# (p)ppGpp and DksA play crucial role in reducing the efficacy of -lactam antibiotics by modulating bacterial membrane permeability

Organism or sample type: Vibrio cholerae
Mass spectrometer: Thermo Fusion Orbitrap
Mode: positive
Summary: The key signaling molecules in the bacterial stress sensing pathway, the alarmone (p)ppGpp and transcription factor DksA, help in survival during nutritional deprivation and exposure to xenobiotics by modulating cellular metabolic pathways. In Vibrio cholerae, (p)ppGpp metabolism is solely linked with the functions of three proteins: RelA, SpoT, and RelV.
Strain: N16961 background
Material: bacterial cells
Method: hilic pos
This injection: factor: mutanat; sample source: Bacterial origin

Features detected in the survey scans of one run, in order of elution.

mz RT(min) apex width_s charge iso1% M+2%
179.0406 2.14 1.9e5 20 - - -
716.0606 2.14 1.8e5 20 - - -
551.0618 2.14 1.7e5 20 - - -
499.0570 2.14 1.6e5 20 1 12 72
446.0538 2.14 1.5e5 20 1 19 64
342.0444 2.14 1.4e5 20 - - -
393.0506 2.14 1.4e5 20 - - -
391.0535 2.14 1.4e5 20 - - -
444.0568 2.14 1.3e5 20 1 23 -
550.0633 2.14 1.3e5 20 - - -
873.0750 2.14 1.1e5 18 - - -
874.0736 2.14 1.1e5 20 1 81 63
497.0600 2.14 1.1e5 21 1 13 -
872.0764 2.14 1.0e5 18 - - -
658.0668 2.14 8.3e4 20 - - -
735.9933 2.20 2.9e5 32 1 6 58
218.2116 2.23 2.2e6 11 1 14 1
473.2647 2.26 1.9e5 7 1 27 -
754.9258 2.26 1.1e5 7 - - -
394.2895 2.26 1.0e5 14 1 14 -
756.9229 2.26 9.8e4 7 - - -
130.0863 2.26 9.8e4 9 1 7 -
752.9288 2.26 9.7e4 7 - - -
376.2595 2.26 8.7e4 12 1 21 -
231.1704 2.29 4.4e5 11 1 13 -
244.2635 2.29 2.1e5 11 1 15 -
252.1091 2.29 8.5e4 16 1 12 -
124.0394 2.34 8.1e6 9 1 5 -
112.8959 2.34 3.1e5 49 - - -
114.8928 2.34 1.1e5 39 - - -
282.1197 2.40 1.3e5 14 1 13 -
136.0619 2.43 5.2e5 14 1 5 -
290.2690 2.43 3.2e5 14 1 17 -
332.3313 2.46 7.8e5 9 1 25 3
272.1003 2.49 1.1e5 12 1 15 -
326.1096 2.52 6.0e5 26 1 14 1
182.1037 2.52 1.0e5 21 - - -
195.0989 2.52 1.0e5 19 1 10 -
137.0459 2.55 1.2e7 18 1 5 -
175.0018 2.55 4.5e6 19 1 6 8
273.0843 2.55 4.2e5 16 1 12 -
159.0278 2.55 3.4e5 21 1 5 -
311.0402 2.55 2.9e5 18 1 11 8
364.0654 2.55 2.7e5 26 1 13 8
212.9576 2.55 1.9e5 18 1 6 15
356.9653 2.55 1.2e5 19 - - -
304.3001 2.58 5.6e6 9 1 23 2
138.0429 2.61 1.7e5 18 - - -
217.1547 2.73 1.1e5 9 1 9 -
268.1042 2.78 2.4e6 19 1 11 1
288.1918 2.78 1.0e5 11 1 17 -
291.0491 2.81 6.2e5 23 1 11 8
166.0724 2.81 9.1e4 18 - - -
246.2064 2.81 8.3e4 14 1 16 -
286.3105 2.84 1.8e5 9 1 20 -
302.3054 2.84 1.3e5 11 1 19 -
314.0638 2.87 6.0e6 9 1 12 7
276.1080 2.87 5.4e6 9 1 12 1
589.1644 2.87 1.6e6 9 1 24 6
573.1904 2.87 8.7e5 9 1 23 5
321.1658 2.87 6.7e5 9 1 15 -
352.0196 2.87 3.4e5 9 1 12 13
138.0550 2.87 1.1e5 9 - - -
336.0456 2.87 1.1e5 9 1 11 7
425.9521 2.87 1.1e5 11 1 14 55
627.1202 2.87 8.2e4 7 - - -
334.1610 2.90 8.6e5 11 1 15 1
298.0899 2.90 6.0e5 9 1 12 -
256.3000 2.90 5.0e5 9 1 16 -
551.2083 2.90 2.5e5 9 1 26 -
186.0761 2.90 1.8e5 9 1 7 -
387.1511 2.96 1.1e5 7 - - -
136.9402 2.99 1.2e5 56 - - -
220.1181 3.02 6.9e5 7 1 9 -
233.1496 3.02 3.3e5 9 1 11 -
302.1964 3.05 8.3e6 7 1 16 1
258.1700 3.05 1.7e5 7 1 14 -
258.2793 3.08 1.9e6 7 1 18 1
290.1710 3.08 4.2e5 9 1 13 -
369.3224 3.08 1.9e5 7 1 26 -
487.2874 3.08 1.4e5 5 - - -
328.1270 3.08 9.0e4 9 - - -
402.2127 3.08 8.3e4 9 1 22 -
494.2279 3.08 8.2e4 5 - - -
139.0504 3.11 1.4e6 7 - - -
274.2740 3.11 3.1e5 7 1 17 -
219.1339 3.11 2.3e5 7 - - -
203.1390 3.11 1.1e5 9 - - -
112.0506 3.14 9.9e6 11 1 0 -
223.0938 3.14 7.1e6 18 1 9 -
150.0065 3.14 8.0e5 12 1 4 8
113.0540 3.14 3.9e5 18 1 2 -
224.0907 3.14 1.7e5 16 1 9 -
134.0325 3.14 1.2e5 14 1 5 -
74.0966 3.14 1.1e5 108 - - -
113.0477 3.14 1.0e5 16 - - -
230.2477 3.17 6.5e6 7 1 15 -
341.2911 3.17 3.4e5 5 - - -
261.0495 3.17 1.7e5 16 1 10 6
285.0830 3.17 9.2e4 7 - - -
112.0602 3.20 3.3e5 7 - - -
112.0629 3.20 2.6e5 7 - - -
112.0642 3.20 2.3e5 12 - - -
112.0361 3.20 2.2e5 7 - - -
112.0350 3.20 1.9e5 7 - - -
223.0560 3.20 1.8e5 9 - - -
223.0525 3.20 1.7e5 7 - - -
223.1348 3.20 1.7e5 7 - - -
288.2528 3.23 5.0e5 7 - - -
244.2272 3.23 2.0e5 5 - - -
174.1852 3.23 1.5e5 5 - - -
112.0507 3.26 7.2e6 7 1 0 -
221.1698 3.26 2.5e5 9 2 22 -
134.0326 3.26 1.3e5 7 - - -
441.3324 3.26 1.2e5 11 1 27 -
380.1313 3.34 4.9e5 7 1 15 -
380.9764 3.34 1.3e5 30 1 11 42
171.1492 3.46 1.7e5 16 1 10 -
344.9998 3.49 1.2e5 30 1 11 14
202.1801 3.52 2.2e7 10 1 11 1
307.0440 3.52 7.5e6 26 1 11 8
537.1689 3.52 2.3e6 21 1 21 4
575.1246 3.52 1.5e6 21 1 21 6
291.0700 3.52 5.2e5 26 1 11 1
439.3295 3.52 2.0e5 7 1 22 33
613.0804 3.52 1.5e5 23 1 22 16
917.1379 3.52 1.1e5 21 1 39 52
649.0572 3.52 1.1e5 25 - - -
308.0411 3.52 1.1e5 25 - - -
559.1506 3.55 2.2e5 21 1 20 -
305.0283 3.55 2.2e5 25 1 13 -
285.0829 3.55 1.5e5 23 1 10 -
138.0428 3.55 1.4e5 23 - - -
246.2427 3.55 8.5e4 14 1 18 -
137.0459 3.58 9.4e6 23 1 5 -
269.0881 3.58 5.9e6 23 1 12 1
314.1458 3.58 1.0e5 26 - - -
270.0854 3.58 1.0e5 23 - - -
267.0724 3.61 3.3e5 23 1 13 -
327.1411 3.64 7.3e5 23 1 13 -
420.1375 3.72 2.2e5 11 1 16 -
458.0934 3.72 1.6e5 11 1 15 7
302.1964 3.78 2.2e6 12 1 17 1
152.0568 3.84 2.7e6 20 1 6 -
190.0127 3.84 1.5e6 20 1 6 8
341.0620 3.87 1.2e5 14 1 13 7
227.9685 3.87 9.5e4 18 1 7 18
174.0387 3.93 1.4e5 18 1 6 -
306.0599 3.96 1.2e5 21 1 13 7
268.1040 3.96 1.1e5 23 1 9 -
139.0504 4.11 7.8e5 9 1 8 -
112.8959 4.14 3.0e5 60 - - -
244.0928 4.20 2.0e5 20 1 10 -
150.1126 4.29 7.4e5 11 1 7 -
282.0487 4.29 8.8e4 21 - - -
114.8928 4.34 1.1e5 59 - - -
137.0459 4.40 1.9e6 7 1 6 -
307.0441 4.40 8.3e5 7 1 11 8
269.0882 4.40 6.1e5 7 - - -
202.1802 4.40 5.3e5 7 1 12 -
112.0507 4.40 4.4e5 7 - - -
393.2861 4.40 3.1e5 7 1 23 -
432.2382 4.40 1.8e5 7 1 27 -
276.1078 4.40 1.7e5 11 - - -
175.0017 4.40 1.5e5 7 - - -
473.2647 4.40 1.4e5 7 1 28 -
268.1041 4.40 1.2e5 7 - - -
302.1962 4.40 1.1e5 7 - - -
415.2116 4.40 1.0e5 7 1 33 -
434.3127 4.40 8.0e4 9 - - -
166.0863 4.61 1.6e6 27 1 10 1
120.0809 4.61 4.2e5 28 1 9 -
260.0531 4.61 3.2e5 18 1 10 7
356.1201 4.61 1.1e5 21 1 14 -
394.0760 4.61 8.1e4 20 1 15 9
204.0866 4.64 9.8e4 23 1 9 -
244.0792 4.64 8.7e4 19 1 9 -
132.1020 4.73 1.6e6 23 1 0 -
86.0966 4.73 3.2e5 23 1 5 -
205.0972 4.73 1.4e5 23 1 14 -
133.1053 4.73 1.1e5 23 1 7 -
395.9875 4.79 1.1e5 23 1 13 -
342.1521 4.85 1.5e5 20 1 14 -
679.0791 4.85 9.5e4 20 1 21 47
605.1465 4.88 6.0e5 16 1 22 7
285.0961 4.88 1.3e5 16 1 8 6
643.1023 4.88 9.1e4 20 1 30 -
284.0991 4.91 7.3e6 16 1 11 1
322.0551 4.91 2.7e6 20 1 11 8
152.0568 4.91 1.9e6 16 1 6 -
567.1907 4.91 7.1e5 16 1 21 4
589.1727 4.91 1.0e5 16 1 21 -
306.0809 4.94 2.6e5 20 1 11 -
244.1115 4.96 2.0e5 18 1 11 5
360.0107 4.99 1.0e5 23 - - -
184.1332 4.99 8.7e4 7 - - -
115.0867 5.14 1.4e5 7 - - -
144.1020 5.17 1.0e5 11 - - -
156.0423 5.23 2.3e6 11 1 6 8
140.0683 5.23 2.5e5 11 1 5 -
